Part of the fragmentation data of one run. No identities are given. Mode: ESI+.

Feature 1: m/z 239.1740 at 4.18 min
idx | m/z (Th) | Rel. Int. (%)
1 | 221.1485 | 100
2 | 133.0472 | 57
3 | 177.1435 | 20
4 | 89.1012 | 16
5 | 181.1885 | 16
6 | 123.1642 | 14
7 | 179.1394 | 14
8 | 222.1634 | 13
9 | 193.2059 | 13
10 | 203.1781 | 12

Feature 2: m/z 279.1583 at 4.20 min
idx | m/z (Th) | Rel. Int. (%)
1 | 248.9735 | 100
2 | 149.0230 | 74
3 | 279.1555 | 66
4 | 250.9527 | 28
5 | 221.1146 | 17
6 | 149.0592 | 8
7 | 261.1467 | 6
8 | 137.0965 | 5
9 | 261.2178 | 5
10 | 223.1202 | 4

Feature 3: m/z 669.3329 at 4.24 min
idx | m/z (Th) | Rel. Int. (%)
1 | 652.3157 | 100
2 | 295.3255 | 65
3 | 651.3909 | 26
4 | 340.0390 | 26
5 | 626.0262 | 4

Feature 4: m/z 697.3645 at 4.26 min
idx | m/z (Th) | Rel. Int. (%)
1 | 680.4271 | 100
2 | 323.3812 | 44
3 | 340.0354 | 11

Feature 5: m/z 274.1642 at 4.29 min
idx | m/z (Th) | Rel. Int. (%)
1 | 257.1493 | 100
2 | 239.0651 | 16
3 | 211.1607 | 7
4 | 221.1897 | 5
5 | 218.1469 | 5

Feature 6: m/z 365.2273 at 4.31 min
idx | m/z (Th) | Rel. Int. (%)
1 | 347.2763 | 100
2 | 320.3081 | 25
3 | 291.2374 | 22
4 | 338.3941 | 21
5 | 307.2656 | 18
6 | 334.2988 | 18
7 | 319.3610 | 16
8 | 193.1720 | 15
9 | 348.2597 | 15
10 | 321.3301 | 12

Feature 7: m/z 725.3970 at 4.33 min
idx | m/z (Th) | Rel. Int. (%)
1 | 708.4204 | 100
2 | 351.2793 | 30
3 | 716.7912 | 11
4 | 340.0646 | 9

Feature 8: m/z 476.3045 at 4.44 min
idx | m/z (Th) | Rel. Int. (%)
1 | 376.2584 | 100
2 | 377.2615 | 96
3 | 100.1115 | 93
4 | 101.1149 | 14

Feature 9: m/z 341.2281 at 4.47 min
idx | m/z (Th) | Rel. Int. (%)
1 | 271.1520 | 100
2 | 195.1066 | 39
3 | 277.1407 | 10
4 | 309.1954 | 4

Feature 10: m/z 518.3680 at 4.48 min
idx | m/z (Th) | Rel. Int. (%)
1 | 143.1175 | 100
2 | 142.1586 | 31
3 | 143.1620 | 11

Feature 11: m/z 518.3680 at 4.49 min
idx | m/z (Th) | Rel. Int. (%)
1 | 143.0469 | 100
2 | 142.1453 | 16
3 | 501.3510 | 12
4 | 509.7247 | 6

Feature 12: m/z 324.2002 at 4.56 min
idx | m/z (Th) | Rel. Int. (%)
1 | 255.1657 | 100
2 | 306.2536 | 56
3 | 307.2045 | 31
4 | 289.1476 | 23
5 | 211.1377 | 21
6 | 279.1622 | 20
7 | 140.0852 | 20
8 | 240.1940 | 15
9 | 316.1244 | 15
10 | 152.1029 | 14

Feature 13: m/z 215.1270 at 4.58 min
idx | m/z (Th) | Rel. Int. (%)
1 | 97.1218 | 100
2 | 123.1083 | 42
3 | 197.1816 | 40
4 | 74.0554 | 29
5 | 99.1277 | 22
6 | 155.1723 | 21
7 | 156.1713 | 18
8 | 138.1670 | 15
9 | 157.1733 | 14
10 | 181.1961 | 13

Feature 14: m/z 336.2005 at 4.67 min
idx | m/z (Th) | Rel. Int. (%)
1 | 318.2169 | 100
2 | 319.1250 | 45
3 | 123.0337 | 23
4 | 291.1081 | 21
5 | 115.1145 | 14
6 | 301.2160 | 13
7 | 252.0890 | 12
8 | 169.0287 | 12
9 | 304.1347 | 7
10 | 173.0299 | 7

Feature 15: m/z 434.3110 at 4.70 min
idx | m/z (Th) | Rel. Int. (%)
1 | 376.3018 | 100
2 | 425.9610 | 37
3 | 416.2150 | 27
4 | 389.2417 | 20
5 | 381.7983 | 17
6 | 417.2704 | 17
7 | 337.8996 | 16
8 | 404.2612 | 11
9 | 315.6784 | 7
10 | 399.2765 | 7

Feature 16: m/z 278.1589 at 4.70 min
idx | m/z (Th) | Rel. Int. (%)
1 | 222.1200 | 100
2 | 221.1161 | 24
3 | 192.1577 | 19
4 | 115.0744 | 17
5 | 187.0970 | 14
6 | 233.1789 | 13
7 | 119.0458 | 12
8 | 264.2744 | 12

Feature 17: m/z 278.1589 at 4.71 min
idx | m/z (Th) | Rel. Int. (%)
1 | 260.1866 | 100
2 | 215.1582 | 78
3 | 243.0571 | 36
4 | 261.2093 | 29
5 | 222.1962 | 26
6 | 204.1585 | 19
7 | 115.0718 | 17
8 | 181.1337 | 13
9 | 221.1824 | 11
10 | 246.2256 | 9

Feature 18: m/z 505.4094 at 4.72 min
idx | m/z (Th) | Rel. Int. (%)
1 | 376.2808 | 100
2 | 130.1120 | 75
3 | 475.2168 | 21
4 | 476.2109 | 13
5 | 488.2728 | 10
6 | 433.2630 | 6
7 | 462.2430 | 5

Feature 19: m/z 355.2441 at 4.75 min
idx | m/z (Th) | Rel. Int. (%)
1 | 241.1359 | 100
2 | 285.1534 | 84
3 | 195.0881 | 53
4 | 277.1810 | 15
5 | 165.0822 | 7
6 | 355.2421 | 5
7 | 337.2154 | 5
8 | 209.1374 | 4
9 | 309.3140 | 4

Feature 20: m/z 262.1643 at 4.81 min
idx | m/z (Th) | Rel. Int. (%)
1 | 217.1483 | 100
2 | 245.1122 | 36
3 | 227.0992 | 20
4 | 244.1480 | 15
5 | 97.0497 | 11
6 | 109.0956 | 8
7 | 230.2055 | 7
8 | 111.0705 | 6
9 | 127.1366 | 5
10 | 139.1193 | 5

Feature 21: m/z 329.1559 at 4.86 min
idx | m/z (Th) | Rel. Int. (%)
1 | 255.1407 | 100
2 | 197.1309 | 36
3 | 137.0492 | 31
4 | 183.0684 | 27
5 | 311.2839 | 22
6 | 181.0995 | 20
7 | 195.1140 | 18
8 | 123.0518 | 15
9 | 253.0392 | 15
10 | 269.2447 | 10

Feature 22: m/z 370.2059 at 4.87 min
idx | m/z (Th) | Rel. Int. (%)
1 | 353.2061 | 100
2 | 265.1486 | 22
3 | 177.0962 | 17
4 | 133.0658 | 8
5 | 352.2308 | 6
6 | 89.0648 | 6
7 | 221.1568 | 5

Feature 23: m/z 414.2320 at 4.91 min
idx | m/z (Th) | Rel. Int. (%)
1 | 397.2383 | 100
2 | 309.1608 | 20
3 | 221.0957 | 17
4 | 133.0616 | 16
5 | 396.2728 | 16
6 | 177.1551 | 10
7 | 265.1323 | 8

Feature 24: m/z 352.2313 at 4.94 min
idx | m/z (Th) | Rel. Int. (%)
1 | 289.1060 | 100
2 | 334.2619 | 76
3 | 113.0410 | 55
4 | 335.3027 | 28
5 | 123.1551 | 18
6 | 255.1243 | 16
7 | 131.0984 | 13
8 | 278.2289 | 12
9 | 111.0025 | 9
10 | 316.3260 | 8

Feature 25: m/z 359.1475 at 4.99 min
idx | m/z (Th) | Rel. Int. (%)
1 | 302.1852 | 100
2 | 303.1885 | 56
3 | 91.0537 | 40
4 | 275.1757 | 14
5 | 276.1781 | 7
6 | 343.2243 | 6
7 | 123.0411 | 4

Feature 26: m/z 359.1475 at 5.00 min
idx | m/z (Th) | Rel. Int. (%)
1 | 302.2100 | 100
2 | 251.0820 | 96
3 | 303.1959 | 77
4 | 267.0588 | 45
5 | 341.1334 | 43
6 | 127.0376 | 30
7 | 249.0598 | 28
8 | 91.0515 | 25
9 | 145.0188 | 18
10 | 271.1570 | 13

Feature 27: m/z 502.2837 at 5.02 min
idx | m/z (Th) | Rel. Int. (%)
1 | 485.2718 | 100
2 | 133.0303 | 20
3 | 484.4478 | 17
4 | 397.2052 | 17
5 | 221.0716 | 15
6 | 353.2219 | 13
7 | 177.1136 | 12
8 | 265.1087 | 10
9 | 309.0832 | 9
10 | 493.4853 | 6

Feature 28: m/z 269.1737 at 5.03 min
idx | m/z (Th) | Rel. Int. (%)
1 | 269.1718 | 100
2 | 209.1530 | 53
3 | 251.1631 | 45
4 | 165.1633 | 44
5 | 233.1529 | 29
6 | 163.1476 | 21
7 | 205.1580 | 21
8 | 109.1008 | 18
9 | 123.1163 | 18
10 | 165.0907 | 18

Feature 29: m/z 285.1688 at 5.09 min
idx | m/z (Th) | Rel. Int. (%)
1 | 239.1635 | 100
2 | 151.0750 | 69
3 | 151.1476 | 62
4 | 165.0907 | 52
5 | 221.1517 | 50
6 | 137.0594 | 45
7 | 123.0800 | 45
8 | 107.0851 | 39
9 | 197.0804 | 36
10 | 95.0850 | 36

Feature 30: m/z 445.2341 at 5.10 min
idx | m/z (Th) | Rel. Int. (%)
1 | 445.2390 | 100
2 | 253.1402 | 44
3 | 195.0987 | 43
4 | 371.2034 | 35
5 | 181.0831 | 30
6 | 313.1612 | 26
7 | 239.1247 | 16
8 | 183.0623 | 14
9 | 311.1820 | 12
10 | 237.1454 | 11

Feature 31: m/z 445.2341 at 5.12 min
idx | m/z (Th) | Rel. Int. (%)
1 | 371.2096 | 100
2 | 195.0910 | 75
3 | 253.1407 | 58
4 | 313.1609 | 54
5 | 311.1976 | 37
6 | 181.0809 | 35
7 | 385.2861 | 24
8 | 239.1007 | 18
9 | 255.1701 | 17
10 | 137.0320 | 16

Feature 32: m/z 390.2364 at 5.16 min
idx | m/z (Th) | Rel. Int. (%)
1 | 306.1963 | 100
2 | 307.1418 | 16
3 | 362.1982 | 5
4 | 223.0686 | 4

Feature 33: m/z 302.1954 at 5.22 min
idx | m/z (Th) | Rel. Int. (%)
1 | 275.1901 | 100
2 | 285.2492 | 16
3 | 267.1891 | 7
4 | 218.1920 | 7
5 | 284.1880 | 6
6 | 228.1386 | 6
7 | 239.1283 | 4

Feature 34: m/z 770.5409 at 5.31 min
idx | m/z (Th) | Rel. Int. (%)
1 | 753.3910 | 100
2 | 752.3019 | 47
3 | 735.4035 | 40
4 | 395.3431 | 36
5 | 740.0962 | 35
6 | 761.6172 | 32
7 | 672.8021 | 26
8 | 727.6588 | 24
9 | 740.9868 | 23
10 | 762.7150 | 23

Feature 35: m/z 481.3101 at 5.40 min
idx | m/z (Th) | Rel. Int. (%)
1 | 464.3316 | 100
2 | 405.2813 | 88
3 | 423.2466 | 68
4 | 387.2151 | 59
5 | 463.3423 | 47
6 | 369.2174 | 34
7 | 157.0733 | 22
8 | 421.4068 | 19
9 | 123.1306 | 16
10 | 215.1789 | 14

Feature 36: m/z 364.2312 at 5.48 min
idx | m/z (Th) | Rel. Int. (%)
1 | 346.2685 | 100
2 | 347.1874 | 25
3 | 290.2408 | 22
4 | 113.0630 | 14
5 | 123.1507 | 11
6 | 308.2627 | 11
7 | 319.1709 | 10
8 | 318.1705 | 10
9 | 292.1461 | 10
10 | 304.1868 | 9

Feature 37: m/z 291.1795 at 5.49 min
idx | m/z (Th) | Rel. Int. (%)
1 | 221.1504 | 100
2 | 149.0594 | 4

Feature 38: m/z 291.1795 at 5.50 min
idx | m/z (Th) | Rel. Int. (%)
1 | 221.1429 | 100
2 | 235.0685 | 40
3 | 273.1499 | 32
4 | 233.0666 | 9
5 | 179.1442 | 9
6 | 274.1597 | 6
7 | 209.1987 | 5
8 | 255.2206 | 5

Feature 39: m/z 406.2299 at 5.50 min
idx | m/z (Th) | Rel. Int. (%)
1 | 304.1648 | 100
2 | 322.1755 | 98
3 | 220.1076 | 32
4 | 406.2306 | 13

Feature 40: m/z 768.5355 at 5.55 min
idx | m/z (Th) | Rel. Int. (%)
1 | 393.2862 | 100
2 | 751.5201 | 37
3 | 392.3470 | 29
4 | 376.3201 | 16
5 | 627.7094 | 11
6 | 467.4743 | 6
7 | 750.4472 | 6
8 | 733.3765 | 5
9 | 667.1086 | 5
10 | 293.1667 | 5

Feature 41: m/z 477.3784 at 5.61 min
idx | m/z (Th) | Rel. Int. (%)
1 | 102.1226 | 100
2 | 377.2817 | 22
3 | 376.2354 | 22
4 | 459.1684 | 11
5 | 378.2449 | 8
6 | 460.2553 | 8
7 | 403.2624 | 6

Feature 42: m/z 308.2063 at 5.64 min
idx | m/z (Th) | Rel. Int. (%)
1 | 207.1298 | 100
2 | 290.1768 | 50
3 | 224.1286 | 48
4 | 291.1793 | 42
5 | 225.1226 | 15
6 | 250.1955 | 6
7 | 273.1821 | 5
8 | 272.1682 | 5
9 | 180.1324 | 5
10 | 208.1614 | 5

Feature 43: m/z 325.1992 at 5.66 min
idx | m/z (Th) | Rel. Int. (%)
1 | 307.2520 | 100
2 | 267.1733 | 26
3 | 293.1528 | 18
4 | 279.2227 | 17
5 | 265.2161 | 16
6 | 123.0868 | 14
7 | 137.0788 | 13
8 | 289.2424 | 13
9 | 251.2373 | 11
10 | 193.1494 | 11

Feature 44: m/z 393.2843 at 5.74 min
idx | m/z (Th) | Rel. Int. (%)
1 | 377.2619 | 100
2 | 310.2015 | 17
3 | 376.2490 | 11
4 | 309.1996 | 8

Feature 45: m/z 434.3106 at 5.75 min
idx | m/z (Th) | Rel. Int. (%)
1 | 376.3125 | 100
2 | 416.3515 | 59
3 | 389.2884 | 33
4 | 417.2732 | 22
5 | 399.3137 | 12
6 | 388.0536 | 10
7 | 371.3265 | 5
8 | 402.3459 | 5
9 | 269.2789 | 5
10 | 425.7887 | 4

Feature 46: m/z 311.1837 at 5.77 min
idx | m/z (Th) | Rel. Int. (%)
1 | 293.1948 | 100
2 | 265.1880 | 14
3 | 195.1775 | 13
4 | 251.1648 | 12
5 | 253.1991 | 12
6 | 275.2410 | 11
7 | 237.1488 | 11
8 | 123.0498 | 9
9 | 255.1848 | 9
10 | 193.1992 | 7

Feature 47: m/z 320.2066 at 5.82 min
idx | m/z (Th) | Rel. Int. (%)
1 | 303.1555 | 100
2 | 302.3011 | 46
3 | 285.1140 | 33
4 | 245.0504 | 21
5 | 227.1877 | 17
6 | 123.1013 | 14
7 | 185.0724 | 14
8 | 195.0794 | 14
9 | 127.0172 | 12
10 | 97.0438 | 10

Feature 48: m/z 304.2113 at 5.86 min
idx | m/z (Th) | Rel. Int. (%)
1 | 277.1808 | 100
2 | 234.1539 | 50
3 | 233.1505 | 26
4 | 276.1786 | 19
5 | 182.1167 | 16
6 | 220.1343 | 7
7 | 132.1014 | 7

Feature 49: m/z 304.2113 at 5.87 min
idx | m/z (Th) | Rel. Int. (%)
1 | 287.1555 | 100
2 | 286.2077 | 54
3 | 211.1291 | 35
4 | 304.2082 | 32
5 | 269.1978 | 29
6 | 277.3054 | 22
7 | 234.2754 | 20
8 | 233.1576 | 13
9 | 169.1203 | 12
10 | 237.2405 | 11

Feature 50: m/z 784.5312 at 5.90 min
idx | m/z (Th) | Rel. Int. (%)
1 | 409.2853 | 100
2 | 767.5213 | 62
3 | 754.7736 | 26
4 | 766.5455 | 25
5 | 393.2915 | 24
6 | 749.5364 | 16
7 | 755.5513 | 14
8 | 748.5154 | 11
9 | 398.1681 | 11
10 | 599.5654 | 10

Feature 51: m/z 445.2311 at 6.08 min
idx | m/z (Th) | Rel. Int. (%)
1 | 385.2549 | 100
2 | 313.1979 | 77
3 | 371.2378 | 64
4 | 255.1193 | 53
5 | 329.1559 | 41
6 | 255.1561 | 40
7 | 239.1259 | 33
8 | 123.0414 | 31
9 | 181.0831 | 29
10 | 197.1141 | 27

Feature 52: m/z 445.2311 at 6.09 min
idx | m/z (Th) | Rel. Int. (%)
1 | 385.2800 | 100
2 | 427.2293 | 70
3 | 313.1987 | 66
4 | 371.2559 | 58
5 | 255.1501 | 55
6 | 329.1883 | 36
7 | 429.2504 | 29
8 | 428.4334 | 26
9 | 239.0792 | 23
10 | 269.2025 | 17

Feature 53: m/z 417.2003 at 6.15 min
idx | m/z (Th) | Rel. Int. (%)
1 | 399.2023 | 100
2 | 400.2886 | 40
3 | 357.1564 | 27
4 | 382.2738 | 21
5 | 387.1798 | 19
6 | 372.2548 | 18
7 | 359.2198 | 16
8 | 371.1871 | 14
9 | 385.1660 | 14
10 | 329.1473 | 13

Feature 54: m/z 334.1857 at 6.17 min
idx | m/z (Th) | Rel. Int. (%)
1 | 316.1782 | 100
2 | 250.1333 | 42
3 | 317.1766 | 26
4 | 251.1726 | 21
5 | 97.0517 | 14
6 | 101.0689 | 13
7 | 260.1625 | 11
8 | 149.0572 | 9
9 | 171.1785 | 9
10 | 298.1657 | 8

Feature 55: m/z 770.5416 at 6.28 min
idx | m/z (Th) | Rel. Int. (%)
1 | 753.4551 | 100
2 | 394.3276 | 74
3 | 395.2678 | 74
4 | 752.6064 | 47
5 | 393.3093 | 35
6 | 740.6726 | 32
7 | 735.5449 | 25
8 | 741.4990 | 22
9 | 762.0131 | 21
10 | 486.5433 | 15

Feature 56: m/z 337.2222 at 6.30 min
idx | m/z (Th) | Rel. Int. (%)
1 | 319.3235 | 100
2 | 320.2392 | 71
3 | 292.2225 | 23
4 | 279.2102 | 12
5 | 301.2455 | 10
6 | 277.2198 | 8
7 | 123.0884 | 6
8 | 179.2017 | 6
9 | 267.2153 | 5
10 | 235.1822 | 5

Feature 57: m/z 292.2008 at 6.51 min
idx | m/z (Th) | Rel. Int. (%)
1 | 209.1016 | 100
2 | 274.1848 | 87
3 | 275.1255 | 62
4 | 210.2344 | 34
5 | 236.1745 | 25
6 | 221.2182 | 24
7 | 235.2533 | 19
8 | 273.2799 | 15
9 | 222.1114 | 14
10 | 131.0764 | 10

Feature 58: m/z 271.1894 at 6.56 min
idx | m/z (Th) | Rel. Int. (%)
1 | 253.1916 | 100
2 | 254.1242 | 48
3 | 225.1697 | 28
4 | 235.1303 | 24
5 | 113.0354 | 17
6 | 171.0993 | 11
7 | 125.1058 | 10
8 | 197.1887 | 8
9 | 211.1704 | 7
10 | 217.1050 | 7

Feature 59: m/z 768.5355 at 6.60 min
idx | m/z (Th) | Rel. Int. (%)
1 | 393.3222 | 100
2 | 392.2154 | 63
3 | 751.6115 | 33
4 | 376.3107 | 32
5 | 750.5884 | 17
6 | 292.1542 | 11
7 | 733.5643 | 11
8 | 375.4083 | 11
9 | 668.6088 | 7
10 | 585.4825 | 7

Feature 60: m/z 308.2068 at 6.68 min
idx | m/z (Th) | Rel. Int. (%)
1 | 253.1437 | 100
2 | 291.1931 | 99
3 | 221.1873 | 61
4 | 277.1183 | 46
5 | 263.2311 | 20
6 | 251.1668 | 19
7 | 273.2308 | 14
8 | 195.1849 | 10
9 | 249.2582 | 9
10 | 207.1571 | 8

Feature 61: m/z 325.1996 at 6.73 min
idx | m/z (Th) | Rel. Int. (%)
1 | 307.1985 | 100
2 | 279.2224 | 21
3 | 267.1215 | 17
4 | 293.1790 | 13
5 | 123.0881 | 11
6 | 289.2182 | 10
7 | 137.1163 | 9
8 | 251.2450 | 8
9 | 265.2073 | 8
10 | 179.1169 | 7

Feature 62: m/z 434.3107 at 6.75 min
idx | m/z (Th) | Rel. Int. (%)
1 | 376.2581 | 100
2 | 434.3129 | 37
3 | 333.1931 | 12
4 | 161.1312 | 7
5 | 106.0726 | 6
6 | 112.9807 | 6
7 | 261.2839 | 6
8 | 148.9250 | 5
9 | 179.8717 | 5
10 | 100.9977 | 5

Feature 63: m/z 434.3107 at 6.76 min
idx | m/z (Th) | Rel. Int. (%)
1 | 376.3067 | 100
2 | 416.3895 | 34
3 | 389.2123 | 33
4 | 388.2630 | 21
5 | 417.2012 | 16
6 | 333.3466 | 15
7 | 415.5044 | 11
8 | 406.4573 | 8
9 | 371.2231 | 7
10 | 350.3193 | 6

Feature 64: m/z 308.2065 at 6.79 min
idx | m/z (Th) | Rel. Int. (%)
1 | 207.0980 | 100
2 | 224.1804 | 46
3 | 290.2439 | 41
4 | 291.1914 | 32
5 | 225.1700 | 13
6 | 272.1913 | 5
7 | 252.2269 | 5
8 | 208.1385 | 4

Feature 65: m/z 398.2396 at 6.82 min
idx | m/z (Th) | Rel. Int. (%)
1 | 398.2388 | 100
2 | 297.1606 | 16
3 | 380.1656 | 13
4 | 381.2207 | 6
5 | 296.3564 | 2
6 | 363.2693 | 2
7 | 353.2656 | 2
8 | 335.2785 | 1
9 | 366.3695 | 1
10 | 340.1891 | 1

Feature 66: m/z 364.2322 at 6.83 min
idx | m/z (Th) | Rel. Int. (%)
1 | 346.2481 | 100
2 | 209.1506 | 15
3 | 140.1432 | 10
4 | 263.1755 | 5
5 | 99.0913 | 5
6 | 140.1067 | 5
7 | 123.1161 | 5
8 | 308.1967 | 5
9 | 280.1647 | 4

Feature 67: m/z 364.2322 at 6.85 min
idx | m/z (Th) | Rel. Int. (%)
1 | 346.2581 | 100
2 | 88.1232 | 24
3 | 347.1729 | 20
4 | 364.2360 | 16
5 | 308.2567 | 9
6 | 306.2432 | 8
7 | 319.2697 | 8
8 | 304.3455 | 6
9 | 332.2823 | 6
10 | 280.2609 | 4

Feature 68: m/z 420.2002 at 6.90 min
idx | m/z (Th) | Rel. Int. (%)
1 | 403.2476 | 100
2 | 402.3793 | 53
3 | 318.2135 | 16
4 | 283.2028 | 15
5 | 385.2805 | 15
6 | 336.3015 | 12
7 | 369.2849 | 9
8 | 376.3649 | 8
9 | 375.3394 | 6
10 | 374.2493 | 5

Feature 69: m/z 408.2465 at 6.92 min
idx | m/z (Th) | Rel. Int. (%)
1 | 292.2228 | 100
2 | 332.2860 | 25
3 | 360.2857 | 13
4 | 390.3211 | 10
5 | 361.2800 | 6
6 | 308.2372 | 5
7 | 391.3766 | 5

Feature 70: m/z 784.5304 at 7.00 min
idx | m/z (Th) | Rel. Int. (%)
1 | 409.3801 | 100
2 | 755.0920 | 50
3 | 767.6476 | 44
4 | 408.3389 | 35
5 | 749.4402 | 19
6 | 766.4196 | 18
7 | 599.5835 | 15
8 | 407.4101 | 14
9 | 376.3556 | 12
10 | 377.2153 | 12

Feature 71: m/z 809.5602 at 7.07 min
idx | m/z (Th) | Rel. Int. (%)
1 | 792.3879 | 100
2 | 791.4871 | 54
3 | 793.5737 | 53
4 | 434.2703 | 53
5 | 751.8186 | 23
6 | 749.6815 | 22
7 | 649.7515 | 20
8 | 398.2349 | 18
9 | 423.3872 | 16
10 | 774.6002 | 14

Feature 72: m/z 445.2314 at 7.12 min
idx | m/z (Th) | Rel. Int. (%)
1 | 427.2971 | 100
2 | 428.3893 | 99
3 | 377.3606 | 86
4 | 429.1089 | 63
5 | 385.2159 | 46
6 | 181.1115 | 37
7 | 371.2849 | 32
8 | 295.2520 | 32
9 | 313.0912 | 27
10 | 255.0909 | 25

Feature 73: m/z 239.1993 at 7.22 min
idx | m/z (Th) | Rel. Int. (%)
1 | 221.1694 | 100
2 | 211.1067 | 20
3 | 203.1902 | 19
4 | 181.1445 | 16
5 | 193.0761 | 15
6 | 222.1567 | 9
7 | 179.1318 | 8
8 | 123.1021 | 8
9 | 137.1067 | 8
10 | 165.1520 | 6

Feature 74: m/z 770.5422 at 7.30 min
idx | m/z (Th) | Rel. Int. (%)
1 | 395.3161 | 100
2 | 753.4745 | 71
3 | 394.2965 | 36
4 | 752.4829 | 34
5 | 762.2746 | 26
6 | 741.1992 | 23
7 | 735.2602 | 22
8 | 379.3784 | 22
9 | 393.3102 | 22
10 | 761.6086 | 21

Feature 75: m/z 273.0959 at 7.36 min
idx | m/z (Th) | Rel. Int. (%)
1 | 213.0473 | 100
2 | 203.0252 | 12
3 | 255.1814 | 12

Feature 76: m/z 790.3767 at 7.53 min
idx | m/z (Th) | Rel. Int. (%)
1 | 605.5693 | 100
2 | 398.3518 | 15
3 | 399.2908 | 11
4 | 773.6484 | 8
5 | 415.2301 | 7
6 | 414.2410 | 6
7 | 772.6942 | 4

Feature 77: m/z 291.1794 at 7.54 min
idx | m/z (Th) | Rel. Int. (%)
1 | 235.0872 | 100
2 | 273.2134 | 58
3 | 179.1791 | 18
4 | 221.1652 | 16
5 | 169.1055 | 14
6 | 233.2786 | 8
7 | 149.1279 | 8
8 | 231.1186 | 7
9 | 245.1998 | 7
10 | 274.2638 | 6

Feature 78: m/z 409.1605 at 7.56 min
idx | m/z (Th) | Rel. Int. (%)
1 | 409.1606 | 100
2 | 409.2720 | 1
3 | 409.0456 | 1
4 | 409.3213 | 1
5 | 409.0686 | 1
6 | 409.0199 | 1
7 | 408.9951 | 1

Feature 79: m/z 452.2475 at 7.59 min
idx | m/z (Th) | Rel. Int. (%)
1 | 434.3640 | 100
2 | 435.2419 | 75
3 | 113.0831 | 75
4 | 99.0419 | 55
5 | 443.4052 | 54
6 | 123.0527 | 34
7 | 418.2525 | 30
8 | 97.0845 | 28
9 | 381.3040 | 27
10 | 394.2396 | 24

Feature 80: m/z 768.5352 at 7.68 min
idx | m/z (Th) | Rel. Int. (%)
1 | 393.2240 | 100
2 | 751.4407 | 51
3 | 392.2348 | 40
4 | 467.4653 | 23
5 | 376.3448 | 16
6 | 750.2909 | 14
7 | 309.2143 | 11
8 | 666.5507 | 8
9 | 698.0195 | 6
10 | 738.3735 | 6

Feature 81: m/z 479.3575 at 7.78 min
idx | m/z (Th) | Rel. Int. (%)
1 | 102.1272 | 100
2 | 103.1305 | 41
3 | 392.2532 | 13
4 | 423.1320 | 8

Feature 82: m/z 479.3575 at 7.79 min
idx | m/z (Th) | Rel. Int. (%)
1 | 392.2636 | 100
2 | 461.3746 | 21
3 | 423.1702 | 17
4 | 103.1348 | 9
5 | 462.3071 | 7
6 | 421.1320 | 7
7 | 376.2610 | 5
8 | 367.2596 | 5
9 | 433.2368 | 4
10 | 419.3746 | 4

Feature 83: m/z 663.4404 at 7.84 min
idx | m/z (Th) | Rel. Int. (%)
1 | 646.3713 | 100
2 | 603.3953 | 66
3 | 607.3837 | 29
4 | 551.3315 | 5

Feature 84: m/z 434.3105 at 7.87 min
idx | m/z (Th) | Rel. Int. (%)
1 | 376.3235 | 100
2 | 416.4841 | 27
3 | 417.3428 | 15
4 | 376.9901 | 9
5 | 389.3382 | 9
6 | 415.4538 | 9
7 | 292.3022 | 8
8 | 384.9356 | 6
9 | 370.9731 | 5
10 | 109.1467 | 5

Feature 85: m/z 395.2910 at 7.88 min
idx | m/z (Th) | Rel. Int. (%)
1 | 378.2643 | 100
2 | 377.2507 | 14
3 | 311.2046 | 13
4 | 310.2012 | 12
5 | 149.0594 | 8
6 | 309.1995 | 7
7 | 279.1551 | 7
8 | 123.1162 | 4

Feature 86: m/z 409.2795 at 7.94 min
idx | m/z (Th) | Rel. Int. (%)
1 | 391.2456 | 100
2 | 392.2923 | 40
3 | 351.3695 | 20
4 | 349.2896 | 18
5 | 394.3069 | 14
6 | 373.3251 | 13
7 | 123.0892 | 11
8 | 335.1945 | 11
9 | 363.2587 | 10
10 | 336.2383 | 10

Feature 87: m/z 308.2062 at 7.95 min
idx | m/z (Th) | Rel. Int. (%)
1 | 207.0996 | 100
2 | 290.2509 | 47
3 | 291.1865 | 46
4 | 224.2333 | 43
5 | 225.1351 | 14
6 | 252.2672 | 5
7 | 208.1029 | 5
8 | 280.2091 | 4

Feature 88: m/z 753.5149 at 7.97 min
idx | m/z (Th) | Rel. Int. (%)
1 | 736.5820 | 100
2 | 377.3159 | 94
3 | 376.3212 | 54
4 | 378.2634 | 54
5 | 735.7903 | 17
6 | 693.5550 | 8

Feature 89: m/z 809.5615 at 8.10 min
idx | m/z (Th) | Rel. Int. (%)
1 | 780.0281 | 100
2 | 434.2192 | 48
3 | 791.6274 | 29
4 | 792.5320 | 21
5 | 376.3066 | 16
6 | 800.7151 | 15
7 | 398.3483 | 11
8 | 793.6006 | 10
9 | 416.0668 | 9
10 | 774.4651 | 9

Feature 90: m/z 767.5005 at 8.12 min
idx | m/z (Th) | Rel. Int. (%)
1 | 392.2864 | 100
2 | 750.5483 | 13
3 | 374.3169 | 11
4 | 749.5372 | 11
5 | 737.2775 | 9
6 | 376.3534 | 7
7 | 648.6109 | 5

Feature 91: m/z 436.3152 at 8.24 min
idx | m/z (Th) | Rel. Int. (%)
1 | 377.2760 | 100
2 | 418.2330 | 52
3 | 376.3018 | 49
4 | 378.3011 | 28
5 | 419.2230 | 22
6 | 248.3129 | 16
7 | 400.2303 | 7
8 | 401.3121 | 6
9 | 404.2626 | 6
10 | 391.3215 | 6

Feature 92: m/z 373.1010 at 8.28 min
idx | m/z (Th) | Rel. Int. (%)
1 | 355.2610 | 100
2 | 317.1433 | 46
3 | 356.2998 | 29
4 | 313.2906 | 22
5 | 303.2057 | 21
6 | 354.3117 | 17
7 | 337.3566 | 17
8 | 238.1810 | 14
9 | 327.2159 | 12
10 | 316.3574 | 11

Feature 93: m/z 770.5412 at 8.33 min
idx | m/z (Th) | Rel. Int. (%)
1 | 753.6221 | 100
2 | 752.6647 | 74
3 | 735.0987 | 52
4 | 394.2985 | 48
5 | 395.3073 | 38
6 | 740.1209 | 32
7 | 762.2405 | 25
8 | 393.3398 | 25
9 | 585.5384 | 23
10 | 376.3621 | 22

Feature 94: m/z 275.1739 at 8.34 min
idx | m/z (Th) | Rel. Int. (%)
1 | 219.1092 | 100
2 | 257.1148 | 66
3 | 153.0793 | 28
4 | 229.2017 | 17
5 | 247.2047 | 15
6 | 149.0903 | 13
7 | 215.1599 | 11
8 | 169.1014 | 10
9 | 217.2020 | 10
10 | 233.0667 | 9

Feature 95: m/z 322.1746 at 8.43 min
idx | m/z (Th) | Rel. Int. (%)
1 | 304.2638 | 100
2 | 305.2206 | 64
3 | 266.2051 | 47
4 | 303.2859 | 32
5 | 251.1936 | 18
6 | 220.1779 | 14
7 | 286.2624 | 11
8 | 236.2686 | 11
9 | 238.2242 | 10
10 | 248.2209 | 9

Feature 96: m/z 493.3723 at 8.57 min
idx | m/z (Th) | Rel. Int. (%)
1 | 392.2188 | 100
2 | 102.1159 | 86
3 | 475.2748 | 45
4 | 380.2652 | 37
5 | 381.3448 | 26
6 | 476.2342 | 25
7 | 433.2958 | 14
8 | 435.2204 | 13
9 | 448.3227 | 11
10 | 484.7357 | 7

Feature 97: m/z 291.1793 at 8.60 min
idx | m/z (Th) | Rel. Int. (%)
1 | 235.1136 | 100
2 | 273.2042 | 59
3 | 179.0421 | 28
4 | 221.1548 | 19
5 | 169.1303 | 18
6 | 149.0548 | 16
7 | 263.2690 | 6
8 | 245.1880 | 6
9 | 163.1985 | 6
10 | 151.1234 | 5

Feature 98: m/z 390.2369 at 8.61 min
idx | m/z (Th) | Rel. Int. (%)
1 | 306.2204 | 100
2 | 307.1649 | 18
3 | 362.3040 | 6
4 | 372.2935 | 5

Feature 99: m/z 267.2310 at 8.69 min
idx | m/z (Th) | Rel. Int. (%)
1 | 211.1178 | 100
2 | 249.1924 | 87
3 | 231.2443 | 45
4 | 155.0652 | 21
5 | 209.2370 | 13
6 | 99.0473 | 8
7 | 119.0808 | 6
8 | 191.2375 | 6
9 | 109.1379 | 5
10 | 193.1549 | 5

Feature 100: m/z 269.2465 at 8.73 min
idx | m/z (Th) | Rel. Int. (%)
1 | 251.2282 | 100
2 | 233.2303 | 80
3 | 195.1515 | 40
4 | 127.1061 | 29
5 | 123.1152 | 28
6 | 109.1116 | 26
7 | 237.1463 | 22
8 | 137.1040 | 19
9 | 223.1773 | 13
10 | 191.1949 | 11

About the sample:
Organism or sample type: Homo sapiens
Acquired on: LTQ Orbitrap Velos
Run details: method: lipidomics, positive mode, HSS T3 column, LTQ Orbitrap Velos; extract: MPLEx chloroform phase (lipids); time: 12 h; treatment: mock infection; material: primary human microvascular endothelial cells
Data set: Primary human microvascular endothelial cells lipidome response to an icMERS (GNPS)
